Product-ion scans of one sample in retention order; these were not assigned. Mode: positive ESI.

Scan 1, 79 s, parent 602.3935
- 100.111 : 11
- 104.109 : 46
- 184.074 : 136
- 232.010 : 18
- 479.185 : 12
- 481.194 : 15
- 483.246 : 61
- 502.322 : 39
- 505.189 : 12
- 526.333 : 92
- 540.249 : 12
- 542.323 : 90
- 544.338 : 999
- 602.390 : 151

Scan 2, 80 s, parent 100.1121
- 53.043 : 39
- 55.058 : 999
- 83.088 : 770
- 100.114 : 742

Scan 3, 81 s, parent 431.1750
- 57.072 : 7
- 83.052 : 17
- 147.117 : 22
- 161.041 : 14
- 161.138 : 5
- 205.045 : 28
- 213.157 : 8
- 213.170 : 8
- 215.142 : 18
- 223.052 : 101
- 225.007 : 17
- 241.064 : 15
- 243.014 : 15
- 243.168 : 10
- 271.201 : 40
- 271.212 : 11
- 277.136 : 7
- 279.113 : 23
- 279.126 : 24
- 297.120 : 7
- 319.051 : 63
- 335.180 : 57
- 375.111 : 137
- 431.175 : 999

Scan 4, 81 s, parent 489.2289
- 59.064 : 268
- 472.271 : 18
- 489.226 : 999

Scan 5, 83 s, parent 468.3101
- 83.085 : 66
- 100.112 : 618
- 119.087 : 20
- 119.094 : 60
- 133.062 : 42
- 283.189 : 92
- 369.209 : 275
- 408.242 : 239
- 468.316 : 999

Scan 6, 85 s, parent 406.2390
- 129.020 : 284
- 131.019 : 190
- 132.032 : 64
- 138.995 : 65
- 140.011 : 164
- 141.003 : 33
- 159.018 : 105
- 185.089 : 75
- 186.089 : 151
- 187.088 : 171
- 188.086 : 152
- 207.029 : 140
- 220.042 : 288
- 223.067 : 186
- 262.168 : 135
- 277.037 : 92
- 281.048 : 70
- 281.065 : 140
- 302.039 : 96
- 330.173 : 151
- 332.163 : 499
- 333.108 : 329
- 346.021 : 999
- 364.241 : 397
- 389.166 : 219
- 389.188 : 109

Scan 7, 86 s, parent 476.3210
- 59.062 : 23
- 74.099 : 503
- 279.117 : 64
- 335.178 : 42
- 375.103 : 30
- 431.175 : 999
- 435.126 : 95
- 459.278 : 82
- 476.321 : 805

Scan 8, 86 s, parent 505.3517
- 59.062 : 136
- 83.093 : 11
- 100.114 : 226
- 101.114 : 84
- 102.129 : 276
- 103.083 : 79
- 103.133 : 106
- 263.167 : 19
- 385.160 : 11
- 391.336 : 12
- 445.199 : 49
- 463.325 : 50
- 505.346 : 999

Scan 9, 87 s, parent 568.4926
- 83.091 : 25
- 86.097 : 33
- 100.114 : 363
- 104.108 : 60
- 146.982 : 60
- 184.069 : 44
- 363.278 : 36
- 363.296 : 53
- 371.229 : 36
- 425.211 : 45
- 426.218 : 13
- 469.392 : 78
- 491.276 : 21
- 505.258 : 21
- 507.333 : 53
- 508.166 : 28
- 508.271 : 103
- 508.338 : 149
- 509.264 : 663
- 550.291 : 29
- 550.347 : 22
- 566.529 : 30
- 568.491 : 999

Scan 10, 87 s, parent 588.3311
- 55.057 : 18
- 83.091 : 10
- 100.113 : 142
- 105.069 : 22
- 119.051 : 18
- 293.100 : 31
- 369.173 : 29
- 369.194 : 5
- 489.229 : 137
- 489.259 : 12
- 530.325 : 25
- 543.208 : 13
- 588.333 : 999

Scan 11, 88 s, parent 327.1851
- 98.985 : 519
- 98.997 : 90
- 146.915 : 73
- 151.067 : 37
- 152.061 : 28
- 153.063 : 102
- 168.055 : 78
- 174.993 : 543
- 215.024 : 309
- 229.102 : 46
- 233.024 : 92
- 250.999 : 561
- 251.056 : 24
- 267.161 : 999
- 291.054 : 77

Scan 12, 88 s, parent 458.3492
- 91.054 : 70
- 119.083 : 141
- 121.066 : 99
- 133.088 : 43
- 163.151 : 47
- 165.090 : 36
- 177.110 : 49
- 209.120 : 160
- 315.179 : 524
- 359.138 : 70
- 441.225 : 194
- 441.316 : 415
- 441.329 : 330
- 458.353 : 999

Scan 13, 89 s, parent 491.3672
- 88.078 : 616
- 88.114 : 999
- 89.079 : 163
- 89.117 : 273
- 409.239 : 21
- 425.214 : 52
- 425.223 : 25
- 431.167 : 151

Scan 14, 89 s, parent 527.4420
- 59.063 : 156
- 104.110 : 8
- 119.089 : 13
- 125.106 : 37
- 184.076 : 21
- 219.173 : 11
- 425.219 : 16
- 426.205 : 50
- 491.298 : 26
- 492.376 : 17
- 527.444 : 999

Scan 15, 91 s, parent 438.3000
- 83.089 : 71
- 89.058 : 41
- 100.113 : 402
- 133.069 : 29
- 189.126 : 90
- 239.149 : 111
- 257.973 : 45
- 385.315 : 68
- 403.320 : 88
- 438.301 : 999

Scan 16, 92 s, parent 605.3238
- 59.063 : 100
- 184.070 : 74
- 433.161 : 45
- 546.340 : 127
- 546.366 : 203
- 547.352 : 999

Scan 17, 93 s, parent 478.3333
- 67.056 : 15
- 88.118 : 33
- 124.998 : 16
- 129.012 : 21
- 147.020 : 92
- 147.033 : 17
- 165.035 : 18
- 175.051 : 25
- 175.058 : 28
- 183.043 : 19
- 229.000 : 36
- 231.079 : 29
- 241.066 : 88
- 279.115 : 16
- 297.122 : 61
- 321.006 : 25
- 321.030 : 180
- 335.174 : 39
- 337.288 : 26
- 349.063 : 62
- 349.081 : 18
- 377.089 : 172
- 405.123 : 511
- 419.263 : 58
- 433.158 : 148
- 460.296 : 41
- 461.187 : 999
- 478.328 : 702

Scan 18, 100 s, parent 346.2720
- 72.083 : 41
- 98.986 : 515
- 99.087 : 43
- 99.097 : 38
- 115.121 : 31
- 129.001 : 82
- 154.034 : 48
- 168.006 : 63
- 174.993 : 258
- 176.989 : 178
- 180.048 : 58
- 196.041 : 68
- 212.023 : 84
- 214.045 : 127
- 226.079 : 58
- 251.001 : 200
- 251.011 : 31
- 252.996 : 369
- 258.040 : 31
- 284.024 : 309
- 286.177 : 65
- 302.014 : 50
- 302.025 : 50
- 302.038 : 146
- 327.964 : 52
- 329.007 : 999
- 329.088 : 175
- 329.198 : 53

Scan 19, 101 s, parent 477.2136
- 117.010 : 85
- 147.023 : 24
- 165.029 : 261
- 183.042 : 283
- 198.990 : 42
- 229.003 : 662
- 379.103 : 144
- 379.115 : 134
- 432.215 : 133
- 435.168 : 999
- 477.220 : 611

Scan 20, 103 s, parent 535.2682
- 59.063 : 248
- 256.960 : 47
- 414.960 : 99
- 476.224 : 64
- 535.272 : 999

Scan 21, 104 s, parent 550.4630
- 59.064 : 84
- 86.099 : 30
- 100.114 : 135
- 119.087 : 456
- 125.001 : 36
- 129.055 : 51
- 133.066 : 128
- 135.078 : 47
- 175.059 : 47
- 184.073 : 610
- 235.146 : 51
- 237.165 : 166
- 279.121 : 120
- 283.178 : 24
- 297.146 : 30
- 309.134 : 186
- 311.203 : 25
- 399.208 : 28
- 413.197 : 92
- 435.164 : 55
- 437.189 : 30
- 438.202 : 30
- 451.268 : 30
- 463.277 : 30
- 507.246 : 48
- 533.288 : 999
- 533.338 : 57
- 550.464 : 643

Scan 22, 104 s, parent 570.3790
- 88.078 : 23
- 100.113 : 215
- 104.103 : 8
- 119.085 : 120
- 135.086 : 51
- 156.136 : 10
- 184.071 : 65
- 281.144 : 27
- 371.228 : 46
- 385.200 : 79
- 415.209 : 314
- 471.273 : 310
- 507.276 : 91
- 510.276 : 18
- 510.290 : 55
- 511.170 : 145
- 512.355 : 55
- 535.393 : 19
- 553.406 : 19
- 570.375 : 999

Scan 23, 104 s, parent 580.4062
- 104.108 : 21
- 184.073 : 100
- 497.090 : 21
- 504.344 : 55
- 522.355 : 999
- 539.140 : 22
- 580.409 : 183

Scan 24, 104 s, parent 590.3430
- 100.113 : 55
- 117.009 : 11
- 147.018 : 26
- 165.034 : 39
- 183.042 : 115
- 184.065 : 14
- 229.002 : 306
- 379.113 : 85
- 417.162 : 25
- 435.170 : 999
- 486.236 : 10
- 491.233 : 511
- 510.446 : 39
- 532.339 : 14
- 560.295 : 11
- 590.337 : 830

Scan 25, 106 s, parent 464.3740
- 100.118 : 106
- 117.075 : 38
- 135.091 : 61
- 138.093 : 21
- 149.097 : 129
- 153.092 : 22
- 161.096 : 22
- 163.154 : 23
- 187.142 : 109
- 205.157 : 198
- 223.170 : 999
- 263.200 : 86
- 327.234 : 64
- 333.275 : 241
- 343.019 : 33
- 381.228 : 34
- 401.328 : 159
- 404.177 : 35
- 411.312 : 107
- 411.331 : 107
- 429.335 : 512
- 447.118 : 336
- 447.331 : 298
- 447.354 : 623
- 464.370 : 825

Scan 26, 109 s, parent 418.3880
- 55.056 : 10
- 83.089 : 79
- 88.077 : 25
- 100.113 : 842
- 131.084 : 62
- 159.081 : 102
- 189.125 : 56
- 195.111 : 57
- 319.176 : 48
- 319.196 : 293
- 345.199 : 151
- 345.213 : 50
- 358.161 : 77
- 358.176 : 26
- 401.217 : 27
- 418.388 : 999

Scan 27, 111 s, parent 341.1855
- 91.060 : 57
- 100.114 : 20
- 152.061 : 123
- 167.080 : 77
- 323.183 : 36
- 341.186 : 999

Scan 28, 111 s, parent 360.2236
- 105.037 : 45
- 139.002 : 124
- 139.014 : 21
- 156.957 : 17
- 157.013 : 197
- 163.074 : 347
- 213.076 : 52
- 269.136 : 51
- 319.194 : 999
- 343.108 : 49
- 343.153 : 159
- 343.212 : 181

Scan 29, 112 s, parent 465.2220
- 113.000 : 12
- 119.088 : 126
- 147.084 : 27
- 149.055 : 41
- 197.071 : 206
- 213.050 : 120
- 213.072 : 17
- 220.125 : 353
- 223.140 : 51
- 223.157 : 68
- 223.172 : 51
- 235.150 : 999
- 237.164 : 284
- 259.019 : 127
- 281.120 : 152
- 299.120 : 117
- 313.133 : 240
- 331.145 : 593
- 409.123 : 206
- 412.343 : 92
- 448.341 : 168
- 465.217 : 84

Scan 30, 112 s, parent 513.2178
- 184.072 : 49
- 186.071 : 18
- 187.086 : 12
- 261.149 : 14
- 363.158 : 22
- 393.175 : 17
- 457.153 : 999
- 459.368 : 31
- 495.354 : 19
- 513.216 : 320

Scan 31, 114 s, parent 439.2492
- 95.053 : 10
- 133.065 : 18
- 133.099 : 11
- 135.079 : 35
- 159.116 : 10
- 207.104 : 27
- 263.126 : 21
- 319.194 : 999
- 320.193 : 33
- 379.220 : 137
- 379.259 : 12
- 439.249 : 250

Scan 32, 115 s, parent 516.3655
- 100.114 : 51
- 101.103 : 9
- 101.115 : 16
- 104.111 : 57
- 119.086 : 47
- 161.020 : 34
- 266.185 : 5
- 319.201 : 11
- 327.279 : 9
- 333.307 : 34
- 413.256 : 57
- 417.126 : 13
- 417.224 : 26
- 457.289 : 401
- 471.199 : 14
- 499.302 : 53
- 516.367 : 999

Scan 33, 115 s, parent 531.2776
- 119.085 : 217
- 119.096 : 222
- 133.069 : 125
- 245.110 : 170
- 397.203 : 108
- 411.186 : 220
- 531.276 : 999

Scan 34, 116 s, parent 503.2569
- 100.116 : 42
- 171.122 : 81
- 175.010 : 27
- 175.018 : 82
- 227.049 : 63
- 229.007 : 55
- 231.078 : 79
- 257.059 : 67
- 283.119 : 52
- 313.121 : 230
- 313.132 : 117
- 369.189 : 90
- 391.155 : 62
- 447.193 : 999

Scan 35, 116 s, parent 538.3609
- 101.115 : 30
- 259.026 : 536
- 281.051 : 51
- 331.139 : 55
- 377.103 : 59
- 393.302 : 60
- 409.109 : 122
- 433.167 : 126
- 435.237 : 252
- 436.164 : 190
- 437.174 : 253
- 465.175 : 130
- 465.185 : 326
- 478.165 : 331
- 478.197 : 846
- 480.360 : 66
- 496.200 : 67
- 497.183 : 506
- 503.398 : 999
- 503.421 : 102
- 521.411 : 691
- 538.357 : 527

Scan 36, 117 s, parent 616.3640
- 90.064 : 31
- 119.092 : 70
- 133.085 : 47
- 416.271 : 33
- 417.261 : 49
- 498.147 : 72
- 517.240 : 73
- 517.283 : 55
- 557.132 : 38
- 557.169 : 652
- 599.453 : 40
- 616.357 : 999

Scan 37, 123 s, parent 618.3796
- 88.077 : 254
- 88.114 : 804
- 119.086 : 291
- 133.065 : 68
- 235.147 : 29
- 263.129 : 114
- 307.118 : 48
- 397.201 : 171
- 411.180 : 74
- 531.273 : 999
- 616.391 : 28

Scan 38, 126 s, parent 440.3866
- 89.058 : 76
- 91.065 : 22
- 100.112 : 63
- 133.085 : 117
- 134.089 : 40
- 134.099 : 20
- 135.100 : 27
- 151.094 : 21
- 151.110 : 14
- 180.979 : 23
- 195.124 : 40
- 235.207 : 35
- 239.146 : 212
- 240.151 : 309
- 241.153 : 308
- 279.205 : 29
- 279.224 : 14
- 320.189 : 31
- 320.204 : 40
- 359.341 : 22
- 380.167 : 28
- 380.185 : 66
- 380.220 : 45
- 387.328 : 34
- 405.333 : 75
- 423.230 : 47
- 423.355 : 463
- 440.386 : 999

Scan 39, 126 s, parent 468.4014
- 89.063 : 165
- 100.111 : 225
- 133.080 : 81
- 163.151 : 89
- 177.114 : 175
- 195.102 : 49
- 283.175 : 568
- 295.194 : 30
- 301.178 : 213
- 303.261 : 122
- 327.284 : 95
- 391.343 : 311
- 397.352 : 70
- 405.382 : 70
- 415.353 : 876
- 415.380 : 107
- 433.368 : 999
- 451.346 : 167
- 451.384 : 558
- 468.407 : 849

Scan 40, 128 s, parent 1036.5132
- 119.085 : 34
- 133.066 : 15
- 263.126 : 23
- 307.119 : 25
- 397.200 : 61
- 411.178 : 29
- 489.218 : 17
- 531.275 : 999
- 547.271 : 49
- 548.300 : 436
- 1036.510 : 322

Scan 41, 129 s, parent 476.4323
- 100.114 : 159
- 195.128 : 39
- 295.195 : 554
- 296.198 : 999
- 314.216 : 43
- 355.214 : 139
- 355.242 : 18
- 356.219 : 349
- 356.259 : 82
- 374.224 : 63
- 393.229 : 60
- 416.165 : 19
- 416.250 : 14
- 416.265 : 12
- 416.280 : 14
- 459.321 : 20
- 476.432 : 720

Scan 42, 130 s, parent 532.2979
- 91.056 : 20
- 104.107 : 23
- 105.071 : 16
- 111.050 : 31
- 119.086 : 999
- 120.090 : 445
- 133.065 : 209
- 134.068 : 82
- 235.151 : 36
- 236.152 : 50
- 237.162 : 27
- 238.171 : 25
- 243.098 : 19
- 243.115 : 16
- 244.107 : 31
- 263.129 : 100
- 264.129 : 102
- 277.105 : 26
- 279.122 : 35
- 307.115 : 69
- 308.125 : 65
- 327.292 : 35
- 397.205 : 79
- 398.206 : 116
- 411.182 : 52
- 412.186 : 72
- 473.262 : 278
- 487.241 : 91

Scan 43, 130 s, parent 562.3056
- 74.100 : 356
- 162.955 : 108
- 245.003 : 176
- 433.144 : 117
- 433.173 : 234
- 452.176 : 179
- 502.119 : 189
- 502.178 : 126
- 503.250 : 999
- 503.268 : 409
- 531.280 : 65

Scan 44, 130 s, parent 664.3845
- 87.081 : 14
- 116.102 : 37
- 133.064 : 22
- 133.102 : 6
- 184.072 : 26
- 295.124 : 25
- 531.281 : 67
- 535.232 : 79
- 546.358 : 23
- 560.314 : 34
- 570.237 : 122
- 647.347 : 136
- 664.378 : 999

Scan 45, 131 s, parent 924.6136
- 133.089 : 19
- 195.123 : 363
- 377.324 : 662
- 394.353 : 999
- 531.294 : 96
- 548.304 : 58
- 553.258 : 88
- 554.265 : 39
- 804.381 : 12
- 864.581 : 24
- 864.611 : 37

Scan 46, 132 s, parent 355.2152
- 98.977 : 10
- 294.266 : 12
- 295.196 : 999
- 296.199 : 11
- 313.209 : 17
- 355.216 : 103

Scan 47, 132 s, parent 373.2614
- 59.063 : 64
- 98.975 : 21
- 295.198 : 999
- 338.286 : 114
- 355.202 : 39
- 355.219 : 59
- 356.115 : 469

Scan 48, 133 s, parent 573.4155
- 256.967 : 21
- 277.151 : 8
- 287.163 : 11
- 317.176 : 11
- 317.192 : 31
- 393.135 : 12
- 393.179 : 9
- 401.204 : 18
- 453.183 : 651
- 453.229 : 10
- 471.200 : 49
- 513.136 : 14
- 513.193 : 21
- 513.255 : 42
- 513.326 : 160
- 513.364 : 11
- 532.169 : 7
- 535.316 : 14
- 535.342 : 14
- 537.459 : 11
- 541.396 : 24
- 555.449 : 11
- 573.418 : 999

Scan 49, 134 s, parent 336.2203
- 253.165 : 44
- 295.196 : 999

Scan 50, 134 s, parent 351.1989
- 89.061 : 222
- 151.097 : 789
- 152.105 : 332
- 197.127 : 47
- 309.185 : 473
- 310.171 : 999
- 334.008 : 123
- 334.282 : 62
- 334.306 : 932
- 351.199 : 680

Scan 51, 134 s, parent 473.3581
- 59.063 : 50
- 59.071 : 39
- 156.940 : 30
- 295.197 : 233
- 353.154 : 368
- 355.220 : 84
- 377.205 : 144
- 413.213 : 60
- 413.249 : 24
- 413.265 : 117
- 473.359 : 999

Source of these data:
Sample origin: Homo sapiens
Treatment: rest
Clinical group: scleroderma, high risk, normal pulmonary pressures
Material: plasma
Method: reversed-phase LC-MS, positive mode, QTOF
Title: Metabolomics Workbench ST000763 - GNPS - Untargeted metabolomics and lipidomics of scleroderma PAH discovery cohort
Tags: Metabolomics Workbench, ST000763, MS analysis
